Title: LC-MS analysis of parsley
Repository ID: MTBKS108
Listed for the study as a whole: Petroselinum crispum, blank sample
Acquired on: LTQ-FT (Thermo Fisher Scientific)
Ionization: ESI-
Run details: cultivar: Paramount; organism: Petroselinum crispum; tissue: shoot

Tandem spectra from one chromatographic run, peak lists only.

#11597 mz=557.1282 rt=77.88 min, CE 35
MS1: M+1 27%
457.5295 / 6.9
471.4091 / 5.0
513.2299 / 100.0
539.2750 / 14.6

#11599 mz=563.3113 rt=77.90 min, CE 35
269.0581 / 84.5
270.1356 / 4.1
311.0991 / 3.4
431.2150 / 12.7
503.4017 / 100.0

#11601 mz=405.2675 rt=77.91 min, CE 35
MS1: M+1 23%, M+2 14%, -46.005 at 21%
341.3473 / 30.6
359.2248 / 100.0
387.2284 / 15.0

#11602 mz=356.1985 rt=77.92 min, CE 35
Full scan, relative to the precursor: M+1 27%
134.9023 / 11.3
136.0466 / 5.7
167.0942 / 5.4
188.0596 / 47.4
189.1049 / 11.2
199.0747 / 11.4
201.2172 / 6.6
205.1688 / 21.5
213.1371 / 15.1
214.1647 / 93.1
215.1451 / 14.1
219.1832 / 13.9
220.2138 / 24.7
240.1009 / 8.1
241.1944 / 6.7
243.1815 / 5.0
271.2302 / 9.4
312.3238 / 10.6
328.2846 / 15.9
338.3010 / 100.0
340.2601 / 9.5
341.2717 / 29.0

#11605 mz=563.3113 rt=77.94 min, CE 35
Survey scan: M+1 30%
269.1050 / 59.7
311.1204 / 3.7
431.2651 / 11.4
443.1745 / 4.0
503.3324 / 100.0

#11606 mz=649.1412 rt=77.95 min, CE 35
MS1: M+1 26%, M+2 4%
414.3058 / 4.4
563.1055 / 10.1
602.3135 / 28.6
603.4582 / 7.2
605.3757 / 100.0
613.7676 / 4.6
630.5234 / 4.9
631.4174 / 10.1

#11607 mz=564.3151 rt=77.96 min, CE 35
269.2172 / 20.3
270.1310 / 16.8
432.2062 / 3.3
504.3166 / 100.0

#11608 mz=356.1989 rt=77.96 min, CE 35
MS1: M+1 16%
135.0259 / 10.2
135.9912 / 8.3
165.0803 / 7.6
188.1146 / 28.6
189.0732 / 10.9
202.1589 / 7.7
202.8892 / 7.3
205.2000 / 26.9
213.0933 / 17.1
214.0894 / 100.0
215.2143 / 11.0
219.1196 / 11.6
220.1497 / 31.5
241.2761 / 6.9
271.1361 / 11.2
299.2002 / 7.5
328.3155 / 21.9
337.3281 / 32.4
338.2252 / 91.1
339.3149 / 9.9
340.2372 / 10.7
341.2545 / 21.0

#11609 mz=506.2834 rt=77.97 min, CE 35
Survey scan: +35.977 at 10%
145.0677 / 9.8
413.3707 / 59.1
414.3437 / 27.7
431.3289 / 100.0
432.3398 / 67.5
460.1676 / 3.7

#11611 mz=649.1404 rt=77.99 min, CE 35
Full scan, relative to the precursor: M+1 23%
517.3176 / 4.0
574.4612 / 6.1
602.2812 / 19.7
603.1642 / 7.2
605.1757 / 100.0
612.5572 / 5.0
631.1906 / 4.1
639.8627 / 6.0

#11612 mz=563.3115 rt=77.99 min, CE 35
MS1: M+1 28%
269.0646 / 12.0
270.0264 / 16.4
432.2916 / 3.9
503.3395 / 10.3
504.3328 / 100.0

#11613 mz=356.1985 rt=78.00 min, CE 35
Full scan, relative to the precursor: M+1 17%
109.0856 / 5.8
167.1639 / 5.4
188.0710 / 30.8
189.1472 / 11.3
205.1867 / 34.7
213.0795 / 13.4
214.1270 / 90.3
215.1578 / 14.2
219.2067 / 14.9
220.1830 / 28.1
241.0363 / 8.2
243.2309 / 6.0
248.2358 / 5.5
271.1656 / 8.2
273.2177 / 9.2
295.0629 / 6.5
299.2923 / 12.5
328.2100 / 22.1
337.3170 / 22.1
338.2419 / 100.0
339.2752 / 5.3
341.1420 / 29.9

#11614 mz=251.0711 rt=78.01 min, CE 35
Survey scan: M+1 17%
94.8818 / 10.8
137.1734 / 22.3
151.1436 / 4.0
153.0726 / 3.2
162.9381 / 8.8
173.8214 / 8.0
179.0484 / 17.7
181.1384 / 3.2
190.9786 / 11.7
193.0204 / 7.0
197.1762 / 3.9
204.9927 / 9.3
207.1228 / 100.0
208.1268 / 23.1
209.2139 / 20.9
214.7869 / 5.2
219.2491 / 3.9
221.2043 / 12.8
221.9645 / 9.2
223.0458 / 70.5
233.1323 / 39.5

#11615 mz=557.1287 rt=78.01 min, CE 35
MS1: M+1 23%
461.3192 / 3.3
470.9011 / 4.9
513.2307 / 100.0
538.8788 / 6.6
539.5062 / 11.4

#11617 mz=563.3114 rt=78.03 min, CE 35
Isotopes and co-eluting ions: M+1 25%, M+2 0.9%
269.0556 / 9.9
270.0931 / 10.3
503.3394 / 19.1
504.4030 / 100.0

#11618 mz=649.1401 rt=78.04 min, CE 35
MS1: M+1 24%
516.9170 / 7.0
572.0189 / 6.7
577.3720 / 9.8
602.4034 / 8.2
603.3603 / 10.6
605.2528 / 100.0
617.2640 / 10.1
630.6634 / 7.9
631.4918 / 5.7

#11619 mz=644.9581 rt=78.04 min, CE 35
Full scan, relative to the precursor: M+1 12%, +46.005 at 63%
569.5614 / 3.2
581.0277 / 100.0

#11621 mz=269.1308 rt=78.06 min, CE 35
149.0294 / 5.5
150.9523 / 6.9
155.0567 / 6.4
183.1130 / 7.0
201.2032 / 14.9
207.2177 / 31.6
223.1357 / 100.0
225.1953 / 37.9
226.9457 / 7.5
250.2481 / 3.8
251.2479 / 32.0

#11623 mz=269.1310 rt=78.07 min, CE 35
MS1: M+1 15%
92.9280 / 6.4
159.0180 / 4.6
160.9716 / 5.3
162.9898 / 5.7
168.2195 / 8.4
169.1015 / 5.5
181.1366 / 7.2
182.1969 / 9.2
182.9877 / 4.7
184.8964 / 7.8
197.1026 / 15.7
201.8707 / 9.0
207.1872 / 11.6
223.0903 / 98.5
224.9456 / 82.8
225.7964 / 7.7
227.1005 / 10.8
236.8851 / 4.9
239.1655 / 19.4
240.9719 / 5.7
251.0869 / 100.0
254.0099 / 6.0

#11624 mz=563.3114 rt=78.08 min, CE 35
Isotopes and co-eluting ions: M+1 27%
270.2286 / 3.8
271.2001 / 3.3
503.4066 / 5.0
504.3932 / 21.7
505.3318 / 100.0
529.4597 / 3.2

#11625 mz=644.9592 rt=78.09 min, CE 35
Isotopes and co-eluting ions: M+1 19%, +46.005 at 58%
581.0320 / 100.0
598.5818 / 4.4
608.5342 / 4.4

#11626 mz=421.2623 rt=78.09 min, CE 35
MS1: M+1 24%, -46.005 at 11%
152.8400 / 4.6
259.2985 / 5.3
263.2347 / 3.4
271.2608 / 3.8
278.9335 / 3.1
283.2219 / 8.9
293.7354 / 4.7
325.3693 / 38.2
330.9339 / 5.3
336.8878 / 4.3
339.3547 / 42.7
341.3659 / 9.6
347.8829 / 3.1
349.2985 / 4.6
357.2758 / 100.0
360.9898 / 4.2
375.0612 / 37.1
377.2395 / 12.6
385.0788 / 18.3
403.2845 / 56.4
415.4461 / 3.2

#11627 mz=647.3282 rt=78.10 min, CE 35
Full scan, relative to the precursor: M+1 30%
249.3054 / 8.6
295.1967 / 6.6
311.3777 / 4.2
316.0243 / 4.6
391.0547 / 5.7
429.4350 / 8.0
449.3660 / 7.0
478.8042 / 11.7
531.3469 / 5.3
563.1859 / 70.1
566.8469 / 6.2
571.1525 / 14.5
572.7483 / 6.2
575.3849 / 4.1
579.3427 / 6.2
583.0016 / 30.3
601.3780 / 100.0
606.1780 / 17.5
611.8532 / 13.1
615.0506 / 38.0
628.8601 / 42.4
629.6964 / 10.4

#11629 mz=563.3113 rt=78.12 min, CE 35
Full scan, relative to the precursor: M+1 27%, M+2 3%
503.3560 / 4.8
504.4517 / 15.7
505.4183 / 100.0
546.9788 / 4.2

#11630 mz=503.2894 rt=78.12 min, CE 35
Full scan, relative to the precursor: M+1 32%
277.2349 / 100.0
457.1417 / 3.1
485.3388 / 3.3

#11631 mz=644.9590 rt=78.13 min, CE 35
581.1410 / 100.0

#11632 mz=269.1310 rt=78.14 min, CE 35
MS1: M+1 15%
92.9042 / 6.2
96.8920 / 3.8
148.8456 / 9.8
159.0040 / 3.7
181.1057 / 4.9
183.0202 / 11.2
183.8017 / 7.9
185.1147 / 4.8
201.1444 / 5.5
205.0501 / 6.7
211.1895 / 6.8
219.0027 / 4.1
221.0624 / 7.6
223.1376 / 64.4
225.0721 / 100.0
225.9317 / 4.7
227.1530 / 8.1
238.9809 / 7.1
241.1349 / 5.4
251.2632 / 71.1
252.9941 / 5.8
253.9199 / 5.7

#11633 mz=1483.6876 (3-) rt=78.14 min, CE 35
1309.5112 / 19.0
1324.0237 / 14.8
1365.5114 / 4.9
1377.3693 / 5.4
1444.1227 / 11.6
1447.9960 / 15.7
1452.5905 / 7.5
1454.0933 / 100.0
1456.8461 / 3.8
1458.2545 / 6.8
1458.8998 / 28.1
1462.7310 / 30.2
1463.6616 / 3.9
1468.5515 / 10.7
1469.2704 / 4.3
1848.4584 / 3.8
1964.8289 / 10.1
1986.3773 / 9.9
1987.1134 / 3.5

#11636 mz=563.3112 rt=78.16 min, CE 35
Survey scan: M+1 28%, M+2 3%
269.1531 / 3.7
270.2550 / 4.2
503.4348 / 13.5
504.4916 / 27.6
505.4669 / 100.0
519.0847 / 3.5

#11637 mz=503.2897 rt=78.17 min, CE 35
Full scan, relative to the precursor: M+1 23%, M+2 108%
277.2479 / 100.0

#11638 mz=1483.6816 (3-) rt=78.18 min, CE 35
1299.5415 / 6.3
1309.4741 / 14.0
1324.1627 / 11.7
1365.2439 / 4.1
1430.2533 / 3.3
1438.1838 / 3.1
1442.3041 / 3.2
1444.4235 / 7.2
1447.1409 / 3.1
1448.2203 / 17.6
1452.8595 / 8.3
1454.1475 / 100.0
1457.2303 / 3.0
1458.8163 / 28.5
1462.7184 / 31.2
1463.6500 / 4.3
1468.7704 / 10.7
1848.7416 / 6.2
1964.0553 / 3.5
1964.9000 / 8.6
1971.9591 / 3.1
1986.6243 / 14.3

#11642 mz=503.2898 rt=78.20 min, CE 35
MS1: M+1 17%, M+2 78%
225.0363 / 4.2
277.2367 / 100.0
457.2224 / 3.2

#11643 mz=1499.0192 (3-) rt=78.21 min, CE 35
1050.8851 / 100.0
1481.0526 / 38.1

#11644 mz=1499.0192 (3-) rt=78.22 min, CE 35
1540.2729 / 100.0

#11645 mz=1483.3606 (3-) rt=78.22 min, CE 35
1303.3042 / 4.6
1309.3962 / 14.5
1324.3350 / 7.7
1365.5804 / 4.0
1392.1268 / 3.3
1438.1273 / 3.5
1439.1931 / 3.6
1444.2604 / 18.0
1448.4556 / 7.7
1452.7606 / 14.5
1454.1459 / 100.0
1458.8602 / 30.2
1462.8541 / 38.5
1468.9528 / 12.0
1848.3556 / 4.7
1870.5690 / 3.4
1879.4930 / 3.0
1964.4296 / 9.6
1965.0555 / 6.2
1986.3148 / 6.4
1986.9391 / 6.0

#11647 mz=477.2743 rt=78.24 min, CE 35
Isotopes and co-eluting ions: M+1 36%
279.2304 / 100.0

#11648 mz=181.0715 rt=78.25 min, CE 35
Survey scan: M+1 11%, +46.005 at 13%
58.9662 / 4.9
70.9036 / 6.3
84.9388 / 5.4
88.8939 / 30.8
100.9595 / 43.3
112.9592 / 11.2
114.9810 / 5.4
118.8476 / 40.2
130.9701 / 14.6
142.9810 / 10.5
148.9015 / 11.0
160.9373 / 10.8
162.9803 / 100.0

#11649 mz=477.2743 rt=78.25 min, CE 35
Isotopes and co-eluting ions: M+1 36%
279.2715 / 100.0
280.3023 / 30.8

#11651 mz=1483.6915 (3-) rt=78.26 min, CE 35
1309.1416 / 11.1
1323.8165 / 5.1
1336.0664 / 5.4
1356.6704 / 6.1
1438.7755 / 3.7
1442.7880 / 3.5
1443.5587 / 14.4
1444.2000 / 5.9
1448.2527 / 10.1
1452.4899 / 12.1
1453.7324 / 100.0
1454.4265 / 8.9
1456.2699 / 6.1
1458.3827 / 26.7
1459.1069 / 7.2
1462.2953 / 29.6
1462.9342 / 6.6
1468.3887 / 14.9
1857.1359 / 3.7
1963.9050 / 10.6
1964.9774 / 3.8
1986.0182 / 15.7

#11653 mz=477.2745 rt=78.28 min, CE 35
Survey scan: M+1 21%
279.2592 / 100.0

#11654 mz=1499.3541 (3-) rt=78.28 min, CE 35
1470.8661 / 100.0

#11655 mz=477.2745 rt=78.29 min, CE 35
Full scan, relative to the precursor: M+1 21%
279.2779 / 100.0
280.2978 / 17.4

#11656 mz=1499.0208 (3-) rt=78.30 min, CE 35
1369.1262 / 100.0

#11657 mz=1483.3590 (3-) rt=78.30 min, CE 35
1309.3730 / 4.6
1309.9792 / 10.1
1324.4135 / 5.6
1365.6399 / 3.6
1444.5840 / 8.7
1447.7136 / 6.1
1448.5532 / 9.9
1453.1129 / 6.6
1454.4237 / 100.0
1458.5076 / 4.1
1459.1578 / 22.1
1463.0106 / 26.1
1468.9783 / 7.4
1848.6903 / 5.5
1964.7590 / 10.9
1965.5978 / 3.1
1986.7438 / 10.2
1987.5857 / 6.1

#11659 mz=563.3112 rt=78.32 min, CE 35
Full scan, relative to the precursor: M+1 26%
269.0331 / 7.7
503.4123 / 100.0

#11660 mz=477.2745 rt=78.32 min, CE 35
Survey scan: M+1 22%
279.2771 / 100.0

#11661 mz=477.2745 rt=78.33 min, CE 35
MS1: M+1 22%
279.2817 / 100.0
280.2642 / 16.7

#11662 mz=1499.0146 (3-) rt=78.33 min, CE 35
980.2188 / 50.9
1162.7617 / 31.7
1469.0812 / 100.0

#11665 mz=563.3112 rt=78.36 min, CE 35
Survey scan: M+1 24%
269.0802 / 10.5
503.3304 / 100.0

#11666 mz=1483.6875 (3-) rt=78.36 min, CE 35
1308.5408 / 4.9
1309.2971 / 9.2
1323.7593 / 10.0
1437.9686 / 5.2
1443.9691 / 14.7
1447.7751 / 7.9
1448.8109 / 3.1
1452.2091 / 8.2
1453.8014 / 100.0
1456.5876 / 3.5
1458.0731 / 9.2
1458.6903 / 24.7
1461.9100 / 5.2
1462.5477 / 30.4
1463.1708 / 4.9
1468.4847 / 13.0
1847.9705 / 6.2
1870.1534 / 4.6
1964.0907 / 17.2
1964.9285 / 3.7
1985.9167 / 10.2
1986.6093 / 10.0

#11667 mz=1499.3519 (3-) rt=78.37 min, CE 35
1368.6017 / 11.3
1436.5641 / 73.6
1477.8905 / 100.0

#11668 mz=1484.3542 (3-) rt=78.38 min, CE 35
1309.7585 / 9.2
1324.4059 / 8.0
1438.4138 / 3.4
1444.4969 / 10.1
1448.2413 / 7.3
1448.8779 / 3.9
1453.1799 / 6.7
1454.3864 / 100.0
1457.1581 / 3.2
1458.9642 / 19.4
1462.8724 / 21.7
1463.5248 / 7.6
1468.9089 / 9.9
1849.3053 / 3.5
1857.8219 / 3.5
1964.8693 / 9.2
1986.6586 / 7.8
1987.4125 / 5.7

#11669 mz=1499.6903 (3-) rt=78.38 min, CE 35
752.3028 / 76.9
1402.6249 / 54.9
1473.8853 / 100.0
1476.9159 / 72.9
1631.7032 / 46.5

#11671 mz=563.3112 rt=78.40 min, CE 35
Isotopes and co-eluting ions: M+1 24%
269.1213 / 11.8
503.3796 / 100.0

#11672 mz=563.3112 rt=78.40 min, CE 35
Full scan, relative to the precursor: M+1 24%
269.0908 / 8.2
270.1518 / 7.1
503.4114 / 20.1
504.3625 / 100.0

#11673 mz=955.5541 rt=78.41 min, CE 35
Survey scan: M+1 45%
477.2441 / 36.8
597.0450 / 55.3
659.3282 / 19.4
716.7249 / 38.8
801.1398 / 14.4
855.1383 / 41.5
870.7452 / 11.0
872.8248 / 19.0
895.1887 / 100.0
911.3398 / 30.9
919.4157 / 18.9
927.6148 / 22.9

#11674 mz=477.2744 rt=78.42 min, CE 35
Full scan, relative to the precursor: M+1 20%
279.3453 / 35.8
280.2877 / 100.0
281.2735 / 14.2

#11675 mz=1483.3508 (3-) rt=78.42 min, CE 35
858.9362 / 7.3
1299.1902 / 6.7
1308.9609 / 50.1
1341.7688 / 9.1
1437.3431 / 5.6
1441.6974 / 5.6
1443.3263 / 8.2
1447.4076 / 38.7
1450.4131 / 16.9
1452.9884 / 57.0
1453.5912 / 100.0
1456.1194 / 11.9
1457.6422 / 5.0
1458.4972 / 23.5
1462.0485 / 35.1
1468.0167 / 14.8
1825.8793 / 4.4
1847.9690 / 4.2
1882.1136 / 3.9
1963.2479 / 8.5
1964.3894 / 6.3
1986.2737 / 12.9

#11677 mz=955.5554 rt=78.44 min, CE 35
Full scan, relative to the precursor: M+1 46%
477.2417 / 100.0
617.5549 / 24.6
625.4291 / 44.8
631.2669 / 46.9
699.2024 / 14.9
700.1228 / 34.5
731.5172 / 18.2
867.7427 / 7.9
870.0484 / 34.4
895.3406 / 45.4
896.5801 / 10.2
937.8083 / 19.0

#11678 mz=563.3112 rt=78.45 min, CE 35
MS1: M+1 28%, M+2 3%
269.1626 / 4.8
270.1921 / 7.8
503.5682 / 14.6
504.4149 / 100.0

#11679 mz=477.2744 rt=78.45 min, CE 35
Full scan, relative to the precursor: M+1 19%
279.3333 / 34.3
280.2929 / 100.0
281.3629 / 11.3

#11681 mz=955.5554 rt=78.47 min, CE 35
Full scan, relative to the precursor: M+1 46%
275.1023 / 44.1
290.2804 / 59.3
477.3801 / 53.9
525.3587 / 50.5
572.6992 / 5.9
588.4279 / 17.3
625.5157 / 36.7
626.2407 / 100.0
661.1558 / 13.2
860.4485 / 70.9
893.4758 / 34.8
895.6583 / 13.9
900.5984 / 32.5
937.6267 / 28.7
938.6189 / 53.1

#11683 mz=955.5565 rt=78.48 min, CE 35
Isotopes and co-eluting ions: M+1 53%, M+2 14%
275.2940 / 27.3
437.5168 / 14.7
465.0090 / 23.1
811.2895 / 12.8
879.4526 / 12.8
883.2204 / 20.3
887.8508 / 11.6
901.6423 / 8.6
909.0656 / 99.4
912.1453 / 7.7
919.5640 / 21.2
937.7204 / 100.0
